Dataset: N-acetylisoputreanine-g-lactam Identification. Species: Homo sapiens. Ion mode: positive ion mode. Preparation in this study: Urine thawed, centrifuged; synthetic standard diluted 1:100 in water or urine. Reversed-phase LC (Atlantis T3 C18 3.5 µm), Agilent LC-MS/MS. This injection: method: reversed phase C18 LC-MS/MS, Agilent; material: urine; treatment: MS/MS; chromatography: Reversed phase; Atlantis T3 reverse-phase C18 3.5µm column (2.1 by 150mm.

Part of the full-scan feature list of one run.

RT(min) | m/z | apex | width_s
14.78 | 175.050 | 2.2e4 | 9
14.78 | 436.191 | 1.6e4 | 11
14.79 | 371.179 | 4.0e4 | 7
14.79 | 320.174 | 3.5e4 | 15
14.79 | 315.180 | 3.1e4 | 8
14.81 | 182.094 | 3.0e4 | 9
14.81 | 161.091 | 2.2e4 | 23
14.81 | 421.222 | 1.5e4 | 8
14.84 | 259.196 | 2.1e4 | 5
14.84 | 310.178 | 1.0e4 | 39
14.86 | 160.098 | 4.7e4 | 9
14.87 | 115.043 | 3.5e4 | 16
14.88 | 133.052 | 1.5e4 | 17
14.88 | 316.103 | 1.1e4 | 5
14.90 | 200.095 | 6.2e4 | 13
14.90 | 87.045 | 1.1e4 | 18
14.91 | 130.088 | 6.8e4 | 9
14.91 | 379.211 | 1.8e4 | 9
14.92 | 152.060 | 2.5e4 | 8
14.93 | 227.070 | 3.9e4 | 8
14.93 | 180.080 | 1.1e4 | 9
14.94 | 186.126 | 5.6e4 | 7
14.94 | 288.147 | 3.9e4 | 8
14.94 | 762.863 | 1.0e4 | 9
14.99 | 256.121 | 6.0e4 | 8
14.99 | 195.071 | 2.1e4 | 10
15.01 | 83.049 | 3.3e4 | 11
15.01 | 55.055 | 2.5e4 | 11
15.01 | 292.205 | 1.8e4 | 9
15.03 | 254.153 | 4.5e4 | 8
15.03 | 146.068 | 2.0e4 | 8
15.06 | 509.239 | 1.4e4 | 10
15.06 | 300.063 | 1.1e4 | 7
15.07 | 264.093 | 3.9e4 | 9
15.07 | 242.100 | 1.3e4 | 8
15.08 | 179.105 | 7.0e4 | 12
15.08 | 141.055 | 5.7e4 | 12
15.08 | 314.156 | 2.8e4 | 8
15.08 | 312.133 | 2.0e4 | 9
15.09 | 386.118 | 2.8e4 | 8
15.10 | 122.030 | 1.6e4 | 10
15.10 | 291.073 | 1.5e4 | 7
15.10 | 435.237 | 1.4e4 | 9
15.10 | 250.076 | 1.2e4 | 7
15.10 | 303.190 | 1.2e4 | 11
15.10 | 425.214 | 1.1e4 | 10
15.11 | 248.062 | 6.8e4 | 8
15.11 | 172.099 | 3.1e4 | 10
15.11 | 168.102 | 2.3e4 | 7
15.12 | 269.153 | 6.9e4 | 9
15.12 | 454.187 | 5.2e4 | 9
15.14 | 302.165 | 2.0e4 | 7
15.14 | 139.054 | 1.9e4 | 8
15.15 | 184.309 | 4.2e4 | 7
15.15 | 184.347 | 3.6e4 | 7
15.15 | 184.442 | 1.9e4 | 5
15.17 | 206.046 | 2.5e4 | 9
15.17 | 184.472 | 1.7e4 | 8
15.17 | 156.079 | 1.1e4 | 10
15.17 | 190.109 | 1.0e4 | 14
15.19 | 460.178 | 1.6e4 | 6
15.21 | 318.158 | 1.9e4 | 7
15.21 | 316.122 | 1.2e4 | 10
15.22 | 377.196 | 3.5e4 | 8
15.23 | 448.163 | 2.4e4 | 7
15.23 | 379.210 | 9.6e3 | 9
15.25 | 308.149 | 6.1e4 | 11
15.25 | 103.055 | 5.2e4 | 10
15.25 | 180.087 | 5.0e4 | 17
15.25 | 270.098 | 4.9e4 | 10
15.25 | 166.321 | 4.6e4 | 8
15.25 | 166.358 | 3.9e4 | 8
15.25 | 163.062 | 2.9e4 | 11
15.25 | 149.061 | 2.9e4 | 12
15.25 | 145.052 | 2.4e4 | 13
15.25 | 107.051 | 1.9e4 | 11
15.25 | 166.476 | 1.8e4 | 9
15.25 | 85.029 | 1.5e4 | 9
15.25 | 468.157 | 1.4e4 | 8
15.27 | 223.095 | 3.9e4 | 11
15.27 | 169.069 | 1.7e4 | 10
15.27 | 77.039 | 1.0e4 | 11
15.27 | 146.086 | 9.7e3 | 10
15.28 | 463.256 | 4.0e4 | 7
15.28 | 288.148 | 3.0e4 | 9
15.28 | 131.051 | 2.9e4 | 10
15.28 | 84.082 | 2.4e4 | 9
15.28 | 97.030 | 1.9e4 | 9
15.28 | 173.094 | 1.8e4 | 9
15.28 | 128.076 | 1.7e4 | 5
15.28 | 127.083 | 1.7e4 | 9
15.29 | 399.217 | 2.3e4 | 8
15.29 | 485.239 | 1.9e4 | 4
15.29 | 302.209 | 1.8e4 | 7
15.30 | 102.092 | 2.4e4 | 10
15.30 | 345.191 | 1.3e4 | 10
15.30 | 189.159 | 1.1e4 | 6
15.30 | 476.276 | 1.1e4 | 10
15.32 | 193.101 | 1.9e4 | 7
15.32 | 91.055 | 1.9e4 | 14
15.33 | 213.091 | 1.4e4 | 7
15.34 | 219.174 | 1.5e4 | 43
15.34 | 435.232 | 1.4e4 | 9
15.34 | 283.145 | 1.0e4 | 8
15.35 | 198.079 | 4.2e4 | 8
15.35 | 117.071 | 4.2e4 | 14
15.35 | 115.059 | 1.4e4 | 18
15.38 | 176.108 | 2.2e4 | 7
15.38 | 284.144 | 1.2e4 | 11
15.39 | 249.104 | 9.8e3 | 5
15.41 | 262.168 | 1.4e4 | 9
15.41 | 289.101 | 9.8e3 | 5
15.42 | 122.030 | 1.7e4 | 6
15.42 | 546.595 | 1.4e4 | 9
15.42 | 819.386 | 1.3e4 | 9
15.42 | 408.216 | 1.2e4 | 7
15.42 | 313.180 | 1.1e4 | 8
15.44 | 426.166 | 6.5e4 | 10
15.44 | 129.057 | 2.9e4 | 12
15.44 | 513.225 | 2.3e4 | 7
15.48 | 274.168 | 4.0e4 | 8
15.49 | 202.074 | 4.1e4 | 8
15.49 | 314.167 | 2.3e4 | 8
15.49 | 333.098 | 1.2e4 | 8
15.51 | 386.125 | 4.1e4 | 8
15.51 | 651.175 | 2.3e4 | 6
15.51 | 230.141 | 1.6e4 | 7
15.51 | 150.058 | 1.4e4 | 9
15.53 | 221.093 | 3.3e4 | 8
15.56 | 122.060 | 1.9e4 | 9
15.56 | 160.109 | 1.2e4 | 12
15.56 | 88.041 | 1.2e4 | 8
15.56 | 72.081 | 1.0e4 | 18
15.58 | 199.151 | 4.7e4 | 6
15.58 | 204.088 | 3.1e4 | 20
15.59 | 243.175 | 1.5e4 | 10
15.60 | 210.079 | 3.8e4 | 7
15.62 | 253.132 | 1.4e4 | 8
15.63 | 248.135 | 5.1e4 | 14
15.63 | 222.502 | 3.2e4 | 6
15.63 | 144.069 | 1.9e4 | 14
15.63 | 183.055 | 1.6e4 | 9
15.63 | 402.167 | 1.4e4 | 8
15.63 | 111.046 | 1.2e4 | 13
15.64 | 102.090 | 2.2e4 | 13
15.64 | 515.217 | 1.6e4 | 7
15.65 | 222.069 | 3.6e4 | 5
15.65 | 269.095 | 3.5e4 | 8
15.65 | 149.129 | 1.0e4 | 10
15.66 | 304.107 | 3.3e4 | 13
15.66 | 284.105 | 1.4e4 | 8
15.66 | 152.059 | 1.1e4 | 9
15.68 | 635.239 | 5.2e4 | 7
15.69 | 613.279 | 1.1e4 | 8
15.70 | 813.268 | 2.1e4 | 6
15.71 | 733.303 | 7.2e4 | 7
15.71 | 367.383 | 3.2e4 | 8
15.72 | 367.550 | 1.1e4 | 9
15.73 | 282.150 | 4.0e4 | 9
15.76 | 583.269 | 2.7e4 | 7
15.76 | 410.173 | 2.0e4 | 10
15.76 | 172.068 | 1.5e4 | 6
15.77 | 264.194 | 1.2e4 | 8
15.79 | 129.102 | 1.0e4 | 10
15.79 | 157.098 | 1.0e4 | 10
15.79 | 112.077 | 9.6e3 | 11
15.80 | 239.104 | 4.3e4 | 7
15.80 | 175.109 | 1.2e4 | 9
15.81 | 455.206 | 1.7e4 | 4
15.81 | 468.203 | 1.6e4 | 9
15.82 | 315.106 | 2.5e4 | 7
15.83 | 203.121 | 2.2e4 | 7
15.83 | 223.116 | 1.6e4 | 7
15.83 | 145.062 | 1.6e4 | 21
15.83 | 504.200 | 1.4e4 | 10
15.83 | 163.063 | 1.3e4 | 7
15.89 | 194.106 | 4.6e4 | 9
15.90 | 235.168 | 4.8e4 | 9
15.90 | 334.120 | 1.5e4 | 9
15.90 | 564.256 | 1.1e4 | 8
15.91 | 173.083 | 2.2e4 | 10
15.91 | 85.029 | 1.5e4 | 9
15.91 | 234.088 | 1.1e4 | 4
15.92 | 232.431 | 3.7e4 | 7
15.92 | 141.037 | 3.3e4 | 9
15.93 | 231.084 | 2.4e4 | 8
15.94 | 161.082 | 7.5e4 | 8
15.94 | 179.095 | 2.6e4 | 9
15.95 | 140.047 | 4.3e4 | 8
15.95 | 272.098 | 3.0e4 | 5
15.95 | 87.045 | 2.7e4 | 8
15.96 | 199.110 | 6.9e4 | 9
15.99 | 316.101 | 3.2e4 | 7
15.99 | 628.622 | 1.8e4 | 11
15.99 | 188.128 | 1.2e4 | 9
15.99 | 186.080 | 1.2e4 | 8
16.00 | 250.132 | 7.3e4 | 7
16.00 | 204.089 | 6.3e4 | 8
16.02 | 261.095 | 1.3e4 | 7
16.02 | 223.108 | 1.1e4 | 5
